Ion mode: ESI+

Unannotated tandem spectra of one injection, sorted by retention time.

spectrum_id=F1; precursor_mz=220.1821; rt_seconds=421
   Product m/z            int
=============================
       194.964             13
       177.000             26
       176.985             13
       166.956             12
       162.989             18
       162.102             22
       162.035             23
       161.124             14
       161.112             29
       161.097            100
       159.067             15
       154.973             17
       153.092             12
       146.072             11
       145.060             13
       136.951             20
       134.968             26
       130.974             21
       128.068             25
       125.005             11
       123.081             13
       122.054             11
       122.037             12
       111.983             15
       102.895             15
        97.095             13
        90.048             12
        84.962             11
$$$$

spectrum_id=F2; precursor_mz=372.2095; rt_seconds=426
   Product m/z            int
=============================
       360.966             18
       354.115             15
       279.144             27
       261.125             14
       253.131             16
       242.091             15
       235.120             47
       225.106             24
       212.981             16
       210.091             16
       198.900             14
       191.106             21
       191.091             29
       189.084             15
       189.072             26
       168.083             23
       158.122             15
       148.058             21
       147.066             41
       133.099             14
       133.063             16
       119.064             16
       116.075             14
       103.041            100
       103.039             96
        91.063             14
        86.096             15
        85.027             16
$$$$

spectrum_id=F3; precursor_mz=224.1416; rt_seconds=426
   Product m/z            int
=============================
       204.172              4
       203.968              4
       192.083              3
       177.992              4
       167.012              4
       166.942              4
       165.088              4
       165.056            100
       163.022              5
       150.032              4
       149.023              4
       147.119              4
       138.054              5
       137.915              3
       137.000              4
       135.968              4
       121.064             25
       120.054              9
       119.064              8
       107.050              4
       103.054             23
        93.071             33
        91.102              6
        91.055             37
        86.057              4
        84.045              4
        79.054             14
        78.062              4
$$$$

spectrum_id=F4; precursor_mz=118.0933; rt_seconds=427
   Product m/z            int
=============================
       118.096            100
       102.951             64
        97.971             61
        86.066             45
        83.976             11
$$$$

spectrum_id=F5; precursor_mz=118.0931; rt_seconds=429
   Product m/z            int
=============================
       114.042             86
       111.978            100
       106.016             95
        99.859             14
        91.055             77
        90.058             35
        89.952             56
$$$$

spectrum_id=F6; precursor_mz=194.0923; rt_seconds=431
   Product m/z            int
=============================
       166.091             41
       164.070             11
       152.052              4
       149.131              5
       148.082              5
       148.071              6
       146.061              5
       138.065              8
       136.088              4
       136.075             25
       136.046              7
       135.045            100
       133.067              5
       132.084             10
       122.036             11
       121.079              5
       120.084              5
       115.068              5
       112.042              7
       109.048              7
       108.044             58
       107.051             16
       106.073              6
       105.072             18
       105.046              4
        95.056              5
        87.045             42
        80.050             10
$$$$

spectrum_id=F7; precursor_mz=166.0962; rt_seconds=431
   Product m/z            int
=============================
       164.075             19
       156.195             14
       151.871              9
       149.021             38
       148.110             28
       148.077             36
       139.911              9
       136.093             31
       136.079             96
       134.999             25
       124.856              9
       124.055             31
       121.060             26
       120.080             24
       118.065            100
       117.053             35
       108.968              9
       107.107              9
       107.051             12
        92.048             25
        84.950             16
        80.063             22
$$$$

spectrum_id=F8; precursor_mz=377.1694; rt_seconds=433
   Product m/z            int
=============================
       359.148              5
       359.135             15
       341.122              4
       244.092             23
       243.089            100
       218.082              4
       218.040              3
       217.078             15
       216.100              5
       216.076             39
       201.085              6
       200.093              3
       200.078              5
       199.071              5
       198.088              3
       198.067             16
       190.102              6
       175.091              7
       173.091              5
       172.121              4
       172.113              7
       172.087             75
       170.072              5
       157.090              3
       157.076              4
       157.063              6
       145.076             16
        99.045              6
$$$$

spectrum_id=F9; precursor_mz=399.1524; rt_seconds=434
   Product m/z            int
=============================
       385.771             49
       383.168            100
       371.878             37
       357.207             38
       349.246             45
       319.905             38
       313.151             37
       302.955             37
       284.134             40
       276.858             38
       263.053             40
       262.959             50
       258.923             45
       243.210             44
       224.078             38
       219.054             38
       181.054             40
       177.121             38
       168.096             34
       159.103             34
       136.063             40
       119.036             35
       106.065             40
        89.060             41
        86.061             43
        84.080             45
        84.043             46
        83.060             34
$$$$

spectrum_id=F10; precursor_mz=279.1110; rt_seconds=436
   Product m/z            int
=============================
       252.055              8
       247.998              8
       238.058             10
       225.076              7
       222.128             10
       220.065             19
       219.059             57
       206.035              8
       205.015             21
       203.014              9
       202.999             10
       197.162             10
       196.933              7
       195.129              8
       179.005             22
       177.988             21
       176.984             46
       176.969             13
       173.051             12
       168.100              7
       162.970             25
       153.959             32
       151.101              7
       149.023            100
       148.996              9
       136.946             13
       132.994             12
       128.063             13
$$$$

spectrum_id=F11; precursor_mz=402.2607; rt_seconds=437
   Product m/z            int
=============================
       400.148             39
       385.207             46
       384.107             23
       352.940             25
       339.202             35
       325.143             23
       322.977             25
       313.967             26
       279.984             25
       274.106             24
       269.166             25
       266.111             22
       253.161             26
       250.124             23
       239.038             23
       235.113             43
       234.162             22
       225.996             22
       213.068             23
       191.089             36
       177.125             28
       177.111             27
       157.082             23
       147.067             22
       145.063             27
       124.041             24
       103.039            100
        84.045             23
$$$$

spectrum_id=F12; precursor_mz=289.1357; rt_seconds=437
   Product m/z            int
=============================
       289.133             21
       287.179             19
       272.092             30
       254.089             17
       251.091             23
       248.008             17
       244.929             19
       226.968             17
       226.106             30
       226.084             24
       216.103            100
       210.090             52
       190.014             17
       182.094             17
       180.079             55
       170.102             56
       170.095             56
       168.077             39
       167.074             52
       159.092             20
       155.067             22
       154.066             34
       153.072             41
       144.077             19
       129.022             19
       113.034             18
       103.056             27
        82.028             17
$$$$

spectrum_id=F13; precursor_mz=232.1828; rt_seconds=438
   Product m/z            int
=============================
       197.138              6
       193.035              6
       190.983              7
       174.099             23
       173.137              5
       173.113             34
       173.096            100
       160.047              5
       157.065             10
       154.075              6
       148.021              5
       147.091              6
       147.080              6
       145.103             14
       145.062              6
       131.051              7
       129.076             11
       128.057             11
       126.968              5
       125.944              5
       117.070              6
       115.056              9
       108.959              5
       105.071              9
       102.047              5
        91.055              6
        84.965              5
        84.045              5
$$$$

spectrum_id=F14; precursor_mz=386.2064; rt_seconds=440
   Product m/z            int
=============================
       368.169              7
       265.129              5
       256.136              8
       245.103              7
       242.126              6
       241.137              8
       241.121             26
       240.114            100
       238.094              7
       222.102              9
       213.123              4
       213.107             11
       212.108              3
       211.107              4
       210.102             15
       195.090              5
       183.096             12
       182.090              3
       169.086              3
       147.076              4
       137.050              4
       135.080             13
       134.070              3
       130.051              7
       120.068              5
       106.066              3
        94.064              5
        93.059              4
$$$$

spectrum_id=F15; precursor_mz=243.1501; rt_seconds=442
   Product m/z            int
=============================
       228.983             21
       226.097             23
       219.015             20
       213.113             24
       202.957             21
       200.035             20
       200.000             26
       197.155             21
       197.132             34
       197.119             45
       195.106             35
       193.011             23
       181.954             19
       168.082             23
       159.973             19
       157.872             25
       153.075             20
       142.086             20
       141.957             22
       132.982             25
       132.099             23
       130.050             21
       102.945             20
        96.089             25
        87.099             26
        86.097            100
        84.051             92
        84.043             69
$$$$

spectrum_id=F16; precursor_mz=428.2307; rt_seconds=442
   Product m/z            int
=============================
       425.757             13
       407.275             11
       399.031             11
       385.855             19
       323.078             12
       323.027             11
       310.049             12
       304.091             12
       298.093             10
       285.891             11
       278.997             10
       264.095             13
       254.894             10
       249.087             11
       238.149             12
       234.921             10
       231.115             15
       226.005             12
       210.922             10
       194.089             11
       184.072            100
       180.970             11
       168.992             11
       147.054             14
       107.083             11
       106.046             10
        95.065             24
        86.096             12
$$$$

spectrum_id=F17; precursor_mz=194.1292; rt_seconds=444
   Product m/z            int
=============================
       192.136              9
       186.954             16
       165.024             11
       155.088              8
       138.180              4
       138.138              4
       138.063             12
       137.041             12
       136.045             12
       135.159              4
       135.045            100
       134.867              8
       134.068              8
       133.870              3
       133.827              4
       133.066             13
       124.044             17
       115.064             11
       108.051             11
       107.141              8
       107.048             36
       106.993             13
       105.085             16
       105.073             25
       101.060             11
        90.047             12
        79.056             16
$$$$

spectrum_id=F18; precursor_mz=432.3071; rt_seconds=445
   Product m/z            int
=============================
       416.271              7
       416.254              7
       415.298              9
       415.252            100
       415.169              8
       393.100              6
       378.020              7
       327.212             13
       317.951              5
       310.087              6
       307.080              5
       283.174              8
       266.183              6
       239.160              7
       239.151              9
       231.933              6
       221.135             15
       186.081             10
       178.115              8
       177.115             56
       168.080              8
       154.098              6
       151.095              5
       149.066              6
       136.077              9
       134.088              7
       133.085             36
        89.059             55
$$$$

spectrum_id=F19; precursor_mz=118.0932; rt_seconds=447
   Product m/z            int
=============================
       107.021            100
        91.053             64
        90.947             67
$$$$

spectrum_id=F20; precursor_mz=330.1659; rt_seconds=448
   Product m/z            int
=============================
       301.212             11
       270.179             10
       263.009             11
       244.132             10
       244.106             46
       227.101             14
       226.096             56
       208.077             11
       202.038             13
       196.146              9
       195.127             16
       183.093             10
       154.092             10
       150.072             14
       149.072            100
       144.101              9
       141.048              9
       135.082              9
       135.056             44
       126.058             14
       123.069             14
       116.060              9
       112.042              9
       110.026             34
       108.046             64
        99.043             11
        95.037             13
        94.066             10
$$$$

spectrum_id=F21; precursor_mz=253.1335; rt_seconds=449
   Product m/z            int
=============================
       211.111             25
       208.110              3
       194.105             12
       193.126             13
       193.098            100
       193.066              3
       189.137              4
       188.922              3
       175.114              3
       175.090              9
       169.097             14
       152.092              7
       152.065              4
       151.088             91
       147.082              5
       139.122              3
       135.052              3
       133.084              7
       124.073              5
       106.067              5
        96.055              5
        96.045              5
        95.059             13
        95.046              3
        93.058              5
        87.046              4
        83.063              3
        82.053              3
$$$$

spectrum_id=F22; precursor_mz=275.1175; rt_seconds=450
   Product m/z            int
=============================
       256.925             15
       236.042             16
       225.113             18
       215.992             23
       209.136             15
       209.034             16
       204.942             17
       204.001             21
       203.003             54
       200.002             15
       194.991             24
       192.992             16
       177.982             26
       176.985            100
       174.088             15
       172.034             15
       165.010             17
       160.111             16
       156.081             21
       148.988             25
       147.117             15
       146.961             16
       144.077             15
       132.995             45
       132.961             15
       122.976             15
       114.994             15
        86.096             16
$$$$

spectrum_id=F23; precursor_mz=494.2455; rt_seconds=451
   Product m/z            int
=============================
       484.764             29
       471.864             29
       439.871             27
       419.187             66
       396.915             29
       366.162             31
       365.192             69
       365.169            100
       357.218             28
       348.155             31
       312.794             30
       297.077             27
       285.920             25
       276.016             27
       254.028             29
       245.119             55
       245.061             27
       243.160             32
       243.107             25
       234.127             27
       226.892             27
       179.052             42
       176.067             47
       165.067             27
       162.025             78
       144.011             32
       133.120             26
       116.020             41
$$$$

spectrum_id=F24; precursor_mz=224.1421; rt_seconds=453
   Product m/z            int
=============================
       206.086              6
       205.133              5
       204.947              6
       182.950              6
       181.984              6
       178.153              5
       177.141              5
       166.055             10
       166.012              6
       165.056            100
       165.018              5
       163.108              6
       163.061              5
       163.042             10
       150.092              5
       146.933              6
       125.049              5
       122.071              6
       121.069             24
       121.062             31
       119.049             13
        94.077             10
        93.070             63
        92.061              5
        92.054              6
        91.056             43
        91.033              5
        79.054              5
$$$$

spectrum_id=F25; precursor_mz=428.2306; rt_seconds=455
   Product m/z            int
=============================
       428.225             87
       400.161             21
       394.671             27
       390.912             24
       389.847             21
       384.819             20
       382.166             25
       364.798             23
       314.977             20
       307.918             21
       306.097             23
       297.225             24
       254.059             20
       250.936             25
       243.869             21
       232.077             27
       217.909             23
       205.105             20
       189.137             20
       184.075            100
       159.086             26
       154.094             24
       147.082             22
       137.068             22
       136.059             20
       112.089             24
       104.105             78
        86.096             64
$$$$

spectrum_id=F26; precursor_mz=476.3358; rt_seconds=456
   Product m/z            int
=============================
       461.288             10
       460.292             25
       460.281             24
       459.361              8
       459.283            100
       446.031              7
       441.880              8
       434.248              7
       432.893              7
       415.267             12
       415.253             11
       399.827              7
       371.229              7
       370.042              6
       311.047              7
       280.084              9
       275.195              7
       266.166              7
       259.981              7
       221.170              7
       221.143             14
       183.145              7
       177.111             74
       133.086             39
       131.069             17
        89.062             12
        89.059             16
        89.055             17
$$$$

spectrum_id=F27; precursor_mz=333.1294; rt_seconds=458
   Product m/z            int
=============================
       290.172             25
       289.112             25
       272.083             19
       265.028             19
       260.094             88
       258.281             20
       233.055             21
       230.085             22
       226.042             19
       218.096             19
       217.108             65
       217.096            100
       214.091             78
       211.107             25
       196.078             82
       186.086             39
       182.994             20
       172.078             43
       170.095             45
       168.079             91
       167.083             23
       155.072             19
       154.067             49
       149.058             19
       144.079             25
       141.953             19
       128.085             21
       118.064             20
$$$$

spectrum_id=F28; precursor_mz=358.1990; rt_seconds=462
   Product m/z            int
=============================
       341.170             15
       340.169            100
       242.053              5
       234.124              9
       232.110              6
       228.972              6
       226.111              6
       220.094             13
       213.124             12
       213.113             19
       212.138              8
       212.111             41
       211.126             17
       202.018              5
       194.099              6
       183.106              8
       182.099             35
       180.082              6
       166.085              8
       163.037              6
       147.082              7
       129.067             13
       121.081             27
       121.078             32
       104.047             16
        94.066              8
        91.056             64
        84.049              8
$$$$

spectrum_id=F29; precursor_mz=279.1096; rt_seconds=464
   Product m/z            int
=============================
       238.048             13
       236.042             14
       232.084              9
       231.115             10
       231.103              9
       220.063             10
       219.057             36
       203.031             12
       201.048             16
       197.007             15
       186.091             15
       173.053             25
       166.089             50
       163.974             20
       154.079             14
       150.028             29
       149.036             30
       149.024            100
       136.952             13
       135.948             12
       134.976             14
       133.067              9
       128.064             14
       125.961             12
       121.030             33
       120.090             10
       120.081             45
        90.949             13
$$$$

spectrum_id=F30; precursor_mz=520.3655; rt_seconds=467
   Product m/z            int
=============================
       504.308             42
       504.190             10
       503.415             15
       503.312            100
       486.825             10
       459.273              9
       405.482              9
       383.912             10
       381.884             10
       355.857             10
       345.019             10
       286.971             10
       277.003             10
       239.017              9
       231.126             10
       221.139             14
       217.123             11
       214.109             10
       201.056             10
       177.118             15
       177.109             11
       170.952              9
       160.077             15
       134.087             16
       133.102              9
       133.085             16
       121.074             10
        89.062             10
$$$$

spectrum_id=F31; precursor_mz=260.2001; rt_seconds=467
   Product m/z            int
=============================
       224.030             20
       213.169             22
       199.111             17
       198.125             24
       197.002             19
       194.988             34
       194.001             20
       182.069             17
       178.999             35
       178.010             17
       177.080             19
       176.999             31
       176.987            100
       174.984             20
       166.125             18
       162.963             17
       159.970             57
       159.090             21
       154.977             22
       154.963             37
       146.031             17
       131.974             34
       121.077             39
       120.080             19
       115.055             20
       113.965             18
       102.962             22
        85.027             65
$$$$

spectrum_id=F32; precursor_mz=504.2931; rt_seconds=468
   Product m/z            int
=============================
       500.518             69
       488.245             49
       487.234             62
       473.712             74
       465.039             45
       433.400             58
       419.115             43
       404.041             49
       372.076             43
       364.833             43
       356.941             48
       326.049             63
       324.839             43
       299.189             48
       270.917             52
       266.998            100
       266.826             49
       265.946             45
       257.084             46
       254.081             54
       194.110             75
       177.119             48
       158.110             45
       133.088             43
       103.053             51
       103.039             92
        89.059             95
        81.071             45
$$$$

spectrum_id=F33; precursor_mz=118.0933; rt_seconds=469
   Product m/z            int
=============================
       113.964            100
        96.027             29
        92.048             97
        86.001             19
$$$$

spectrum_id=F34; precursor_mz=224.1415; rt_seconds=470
   Product m/z            int
=============================
       222.105              5
       195.013              6
       183.002              6
       179.985              8
       178.123              7
       166.060             11
       165.056            100
       163.077              5
       163.037              8
       145.069              7
       137.048              6
       135.964              6
       122.068             11
       121.071             24
       121.064             34
       111.078              7
       105.054              8
       105.046              6
       105.035              6
       103.056             11
        93.082             13
        93.072             50
        92.984              5
        92.062             13
        91.055             79
        85.033              5
        79.059              6
        77.039              6
$$$$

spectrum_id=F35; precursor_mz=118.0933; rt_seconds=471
   Product m/z            int
=============================
       118.096            100
       103.064             61
       103.046             25
       102.052             50
        91.081             27
$$$$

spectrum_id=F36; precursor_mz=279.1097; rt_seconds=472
   Product m/z            int
=============================
       227.028             14
       219.058             86
       205.027             22
       204.001             23
       201.082             16
       194.993             25
       189.053             15
       185.079             13
       183.035             21
       178.998             23
       176.984            100
       173.050             23
       171.035             23
       165.994             13
       158.971             21
       153.958             60
       151.089             14
       149.023             99
       148.992             26
       136.957             24
       135.952             14
       133.065             15
       131.047             14
       130.984             24
       121.032             25
       110.098             13
       100.968             31
        90.936             14
$$$$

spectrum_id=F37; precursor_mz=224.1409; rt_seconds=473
   Product m/z            int
=============================
       224.144             19
       193.957              4
       186.945              3
       182.977              3
       166.057              6
       165.947              4
       165.070             13
       165.055            100
       163.090              3
       163.036              3
       149.014              3
       129.993              4
       123.042              3
       121.067             37
       119.050              6
       107.054              3
       107.046              4
       104.049              3
       103.061              3
        97.008              3
        94.074              3
        93.090              7
        93.079              6
        93.070             38
        91.053             22
        89.039              3
        79.077              3
        77.037              3
$$$$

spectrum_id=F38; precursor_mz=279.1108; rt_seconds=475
   Product m/z            int
=============================
       240.933             13
       238.155             12
       219.055             76
       206.057             11
       203.003             15
       201.046             16
       180.980             14
       179.000             31
       177.004             18
       176.984             64
       175.031             11
       173.055             42
       167.035             11
       161.108             18
       155.090             11
       153.957             35
       151.029             18
       150.072             14
       150.029             20
       149.023            100
       148.989             24
       147.986             11
       147.091             11
       136.953             41
       135.947             11
       133.008             15
       121.030             30
       118.942             19
$$$$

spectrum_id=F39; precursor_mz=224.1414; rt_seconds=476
   Product m/z            int
=============================
       222.116              6
       211.047              6
       207.080              6
       206.084              5
       196.979              6
       187.092              8
       179.060              6
       166.061             18
       165.069             29
       165.056            100
       163.147              7
       155.972              6
       152.992              6
       148.965              5
       139.987              6
       135.061              6
       135.045             11
       122.075              6
       121.065             61
       119.079              8
       104.057              6
       103.056             15
       103.050              9
        93.069             73
        92.058             17
        91.065             13
        91.055             68
        79.112              5
$$$$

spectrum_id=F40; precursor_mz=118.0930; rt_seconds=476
   Product m/z            int
=============================
       113.967             68
       105.054             79
       103.057            100
        75.052             16
        74.032             16
$$$$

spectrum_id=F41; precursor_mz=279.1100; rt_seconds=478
   Product m/z            int
=============================
       240.033             10
       234.150             10
       219.909             10
       219.060             94
       219.030             18
       218.020             11
       216.073             11
       205.102             11
       194.996             15
       186.032             10
       183.032             16
       179.026             15
       179.011             15
       177.982             11
       176.988             98
       173.121             13
       173.050             12
       171.028             10
       167.000             10
       163.977             15
       153.955             48
       150.030             18
       149.023            100
       148.990             16
       148.939             11
       136.954             13
       122.996             11
       118.942             18
$$$$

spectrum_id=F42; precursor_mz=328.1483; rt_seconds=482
   Product m/z            int
=============================
       326.174             52
       326.109             29
       300.021             30
       269.006             33
       268.963             27
       251.021             26
       242.096             63
       242.084             59
       227.092             26
       226.108             30
       214.100             35
       188.941             27
       180.063             34
       177.990             38
       176.092             27
       137.016             27
       135.058             43
       126.049             30
       123.068             26
       121.052             30
       121.036             47
       119.083             32
       112.047             29
       108.046            100
        97.046             28
        94.066             28
        87.042             50
        80.049             25
$$$$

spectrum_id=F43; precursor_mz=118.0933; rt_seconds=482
   Product m/z            int
=============================
       108.914             28
       107.881             49
       103.052            100
        95.949             42
        94.132             13
        91.056             27
        72.941             31
$$$$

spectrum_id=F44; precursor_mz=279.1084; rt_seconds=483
   Product m/z            int
=============================
       220.050              8
       219.057             49
       217.074              7
       203.032              7
       202.052             10
       201.045             10
       196.933              6
       194.994             11
       193.032              7
       180.001              7
       179.073             12
       177.003             11
       176.984             27
       176.972             18
       173.053             23
       156.979              7
       154.079             10
       153.959             30
       150.081              7
       149.986              9
       149.024            100
       121.036             10
       121.028             26
       118.944             12
       103.955              7
        95.003              7
        94.065              6
        93.033              6
$$$$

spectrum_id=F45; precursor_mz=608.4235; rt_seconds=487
   Product m/z            int
=============================
       600.349             28
       592.370             61
       592.351             26
       591.367            100
       591.346             94
       581.306             23
       546.077             26
       541.017             27
       517.900             25
       505.108             23
       502.469             23
       421.095             33
       388.220             26
       368.189             23
       363.060             24
       349.933             25
       341.828             27
       340.160             33
       321.174             24
       301.088             22
       269.129             23
       266.951             35
       254.125             23
       248.092             25
       221.173             25
       177.125             22
       175.098             25
        89.055             39
$$$$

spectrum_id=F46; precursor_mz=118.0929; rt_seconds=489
   Product m/z            int
=============================
       113.963            100
       111.987             69
        91.050             56
        78.932             42
$$$$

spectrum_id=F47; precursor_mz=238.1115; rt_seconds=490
   Product m/z            int
=============================
       236.136             22
       235.952             21
       218.094             24
       211.093             22
       210.163             24
       210.103            100
       209.102             43
       185.093             22
       183.039             23
       181.100             25
       181.089             23
       178.972             21
       164.048             32
       162.087             26
       161.062             25
       158.070             25
       153.959             53
       153.060             28
       139.057             23
       136.955             25
       128.916             32
       128.061             25
       125.003             29
       117.045             24
       106.992             39
       103.053             24
        92.062             24
        92.049             25
$$$$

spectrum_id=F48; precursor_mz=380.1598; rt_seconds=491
   Product m/z            int
=============================
       284.937              8
       265.076             11
       256.076              8
       255.077             50
       254.120              8
       250.971             11
       238.097            100
       238.036             10
       226.890             12
       223.089             44
       197.097             13
       196.076             21
       195.092             20
       195.083             13
       193.088             12
       183.056             12
       170.086              8
       169.068             22
       168.080             10
       167.105             15
       167.077             24
       147.078              8
       147.056             13
       130.036             10
       121.055             25
       120.047             21
        98.983              8
        84.046             17
$$$$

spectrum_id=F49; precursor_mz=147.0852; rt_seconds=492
   Product m/z            int
=============================
       132.961             86
       123.961             93
       121.040             71
        97.007            100
        91.063             75
        90.923             96
$$$$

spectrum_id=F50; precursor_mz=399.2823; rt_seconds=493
   Product m/z            int
=============================
       380.140             40
       368.721             15
       364.743             16
       296.336             15
       270.174             15
       269.112             18
       266.115            100
       265.100             20
       264.099             61
       256.080             23
       255.083             26
       254.897             15
       249.087             20
       246.086             38
       239.073             20
       237.083             17
       203.092             22
       201.082             22
       201.069             24
       186.078             15
       168.087             29
       138.075             41
       137.072             62
       135.053             16
       130.055             30
       121.050             27
       101.072             14
        92.051             34
$$$$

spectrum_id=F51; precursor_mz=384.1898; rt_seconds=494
   Product m/z            int
=============================
       369.147              5
       331.077              6
       286.205              6
       265.028              8
       255.944              6
       255.880              6
       253.109              5
       245.109              6
       239.109             26
       238.150              7
       238.112             25
       238.098            100
       236.085              9
       211.089             10
       209.090              6
       196.083              8
       173.138              6
       168.084              6
       150.973              6
       147.080              5
       136.086              6
       134.073             14
       133.065              5
       130.052              9
       129.984              7
       129.065              9
       110.975              6
        91.044              5
$$$$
